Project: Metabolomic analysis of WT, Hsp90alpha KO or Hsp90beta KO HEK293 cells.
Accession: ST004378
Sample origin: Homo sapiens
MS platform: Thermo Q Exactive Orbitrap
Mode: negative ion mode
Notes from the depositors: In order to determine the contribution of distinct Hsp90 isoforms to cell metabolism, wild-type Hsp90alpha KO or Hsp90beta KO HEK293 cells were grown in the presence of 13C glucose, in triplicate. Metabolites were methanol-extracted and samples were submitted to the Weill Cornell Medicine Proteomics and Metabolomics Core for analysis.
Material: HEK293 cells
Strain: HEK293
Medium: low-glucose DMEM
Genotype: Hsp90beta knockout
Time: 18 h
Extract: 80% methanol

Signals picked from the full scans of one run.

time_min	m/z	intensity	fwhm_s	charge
11.35	192.034	7.3e4	8	-
11.35	202.072	4.3e4	11	-
11.37	166.018	2.2e5	12	-
11.37	475.146	1.8e5	14	-
11.37	308.098	1.5e5	11	-
11.37	461.115	9.0e4	9	-
11.37	469.126	7.6e4	14	-
11.37	331.055	6.6e4	9	-
11.37	180.030	3.4e4	5	-
11.39	244.022	2.8e5	28	-
11.39	168.028	2.1e5	16	-
11.39	363.098	1.6e5	12	-
11.39	152.035	1.2e5	18	-
11.39	146.071	1.0e5	9	-
11.41	245.078	2.0e5	11	-
11.41	146.026	2.0e5	27	-
11.41	86.025	9.6e4	18	-
11.41	245.971	9.4e4	15	-
11.41	658.183	7.4e4	14	-
11.41	782.243	6.6e4	6	-
11.41	320.055	6.1e4	32	-
11.41	196.029	5.5e4	7	-
11.43	272.054	2.5e5	13	-
11.43	321.087	2.4e5	35	-
11.43	498.147	1.7e5	11	-
11.43	331.046	1.0e5	9	-
11.43	130.060	1.0e5	9	-
11.43	143.046	7.8e4	8	-
11.43	140.994	6.0e4	20	-
11.43	213.026	5.1e4	14	-
11.43	302.055	4.9e4	12	-
11.45	337.063	1.6e5	11	-
11.45	279.083	1.5e5	13	-
11.45	190.015	1.3e5	23	-
11.45	280.036	1.1e5	6	-
11.45	129.092	1.1e5	47	-
11.45	767.123	1.0e5	7	-
11.45	385.059	1.0e5	9	-
11.45	497.094	1.0e5	7	-
11.45	185.118	9.0e4	7	-
11.45	183.971	5.4e4	17	-
11.45	246.029	4.2e4	17	-
11.45	163.040	3.4e4	10	-
11.45	135.030	3.3e4	7	-
11.47	220.028	1.0e5	11	-
11.47	462.149	8.7e4	12	-
11.47	88.988	7.4e4	11	-
11.47	165.041	5.7e4	19	-
11.47	99.045	4.8e4	15	-
11.47	140.010	4.3e4	11	-
11.47	114.003	4.3e4	14	-
11.49	404.053	8.7e4	19	-
11.49	484.131	7.3e4	11	-
11.49	682.136	6.0e4	8	-
11.49	103.031	5.6e4	18	-
11.49	172.098	4.4e4	19	-
11.49	84.991	2.7e4	13	-
11.51	221.077	2.9e5	15	-
11.51	766.121	2.3e5	13	-
11.51	156.912	9.1e4	8	-
11.51	554.118	8.6e4	6	-
11.53	132.023	2.6e5	6	-
11.53	283.105	1.3e5	13	-
11.53	265.067	1.1e5	7	-
11.53	450.173	1.1e5	12	-
11.53	154.051	8.9e4	11	-
11.53	210.312	6.5e4	5	-
11.53	90.527	6.3e4	8	-
11.53	128.072	5.4e4	7	-
11.53	231.955	5.4e4	6	-
11.53	87.045	5.2e4	12	-
11.53	193.026	5.2e4	21	-
11.53	170.997	3.1e4	19	-
11.55	257.078	2.0e5	15	-
11.55	213.017	1.1e5	14	-
11.55	133.052	1.1e5	17	-
11.55	259.057	8.2e4	13	-
11.55	483.078	7.3e4	8	-
11.55	410.027	6.4e4	15	-
11.55	176.981	5.7e4	7	-
11.55	135.945	5.4e4	9	-
11.55	91.031	5.4e4	37	-
11.55	259.036	5.2e4	7	-
11.55	130.015	2.9e4	8	-
11.57	189.989	3.3e5	16	-
11.57	241.012	2.4e5	14	-
11.57	312.094	1.7e5	12	-
11.57	461.096	1.5e5	13	-
11.57	71.014	1.2e5	17	-
11.57	124.004	1.1e5	67	-
11.57	112.015	9.7e4	36	-
11.57	185.076	9.4e4	19	-
11.57	131.091	7.8e4	25	-
11.57	183.005	7.6e4	8	-
11.57	157.025	5.6e4	5	-
11.59	87.020	2.2e5	417	-
11.59	323.047	1.2e5	10	-
11.59	238.979	8.6e4	14	-
11.59	178.992	6.5e4	12	-
11.59	83.579	6.2e4	7	-
11.59	122.328	3.8e4	6	-
11.59	117.010	3.4e4	10	-
11.61	94.991	2.7e5	61	-
11.61	171.139	2.1e5	410	-
11.61	245.097	2.0e5	14	-
11.61	303.103	1.8e5	13	1
11.61	154.015	1.5e5	10	-
11.61	100.004	1.4e5	419	-
11.61	142.020	1.4e5	37	-
11.61	127.040	1.4e5	67	-
11.61	230.007	1.2e5	13	-
11.61	132.040	1.2e5	10	-
11.61	214.033	1.1e5	16	-
11.61	440.051	6.9e4	6	-
11.61	287.037	5.9e4	8	-
11.61	418.069	3.6e4	8	-
11.61	78.637	3.6e4	6	-
11.61	101.362	3.1e4	6	-
11.61	70.097	3.0e4	5	-
11.61	115.023	2.8e4	12	-
11.63	78.959	1.8e5	13	-
11.63	256.060	1.8e5	10	-
11.63	266.005	1.6e5	13	-
11.63	215.042	1.3e5	14	-
11.63	115.051	1.0e5	47	-
11.63	422.143	9.7e4	8	-
11.63	192.070	9.5e4	12	-
11.63	187.072	9.3e4	16	-
11.63	132.045	7.6e4	12	-
11.63	175.047	7.6e4	7	-
11.63	116.007	6.9e4	13	-
11.63	247.971	3.6e4	13	-
11.63	364.518	3.5e4	10	-
11.63	178.051	3.1e4	8	-
11.63	199.097	3.1e4	7	-
11.63	165.067	2.6e4	12	-
11.65	132.026	3.2e5	5	-
11.65	99.009	2.3e5	18	-
11.65	221.025	2.0e5	64	-
11.65	95.976	1.6e5	30	-
11.65	251.989	1.1e5	13	-
11.65	191.986	1.0e5	14	-
11.65	90.019	9.8e4	41	-
11.65	191.056	9.8e4	17	-
11.65	280.020	8.3e4	11	-
11.65	204.034	7.0e4	8	-
11.65	168.789	6.5e4	10	-
11.65	228.036	6.3e4	26	-
11.65	106.092	3.6e4	11	-
11.65	263.035	3.6e4	16	-
11.65	558.372	3.4e4	5	-
11.67	125.024	1.6e5	22	-
11.67	326.109	1.6e5	19	-
11.67	219.034	1.1e5	14	-
11.67	72.989	8.1e4	6	-
11.67	426.035	7.4e4	14	-
11.67	232.059	7.0e4	12	-
11.67	280.036	5.5e4	7	-
11.67	161.042	3.9e4	8	-
11.67	294.051	3.1e4	11	-
11.67	214.021	3.1e4	14	-
11.69	143.071	2.7e5	425	-
11.69	206.001	1.5e5	31	-
11.69	278.981	1.1e5	10	-
11.69	189.053	8.8e4	12	-
11.69	155.071	8.7e4	7	-
11.69	128.030	6.5e4	22	-
11.69	171.981	6.3e4	30	-
11.71	269.089	2.4e5	13	-
11.71	159.030	1.9e5	22	-
11.71	277.033	1.9e5	14	-
11.71	291.027	1.4e5	59	-
11.71	116.929	1.1e5	19	-
11.71	165.019	1.1e5	26	-
11.71	92.928	9.3e4	8	-
11.71	343.076	8.9e4	12	-
11.71	306.050	8.6e4	12	-
11.71	225.986	8.3e4	11	-
11.71	367.105	7.0e4	11	-
11.71	246.015	6.8e4	8	-
11.71	262.070	3.6e4	10	-
11.71	84.474	2.6e4	6	-
11.73	247.039	1.3e5	10	-
11.73	215.024	1.2e5	7	-
11.73	357.092	8.4e4	6	-
11.73	157.025	5.8e4	29	-
11.73	227.066	5.3e4	14	-
11.73	169.098	4.6e4	16	-
11.75	144.030	3.4e5	17	-
11.75	468.129	1.9e5	15	1
11.75	116.972	1.8e5	18	-
11.75	270.102	1.1e5	52	-
11.75	139.051	7.9e4	36	-
11.75	118.969	6.8e4	13	-
11.75	176.981	5.5e4	12	-
11.75	171.078	5.1e4	30	-
11.75	260.980	4.1e4	19	-
11.75	364.035	4.0e4	7	-
11.77	266.088	9.7e4	13	-
11.77	250.049	7.0e4	11	-
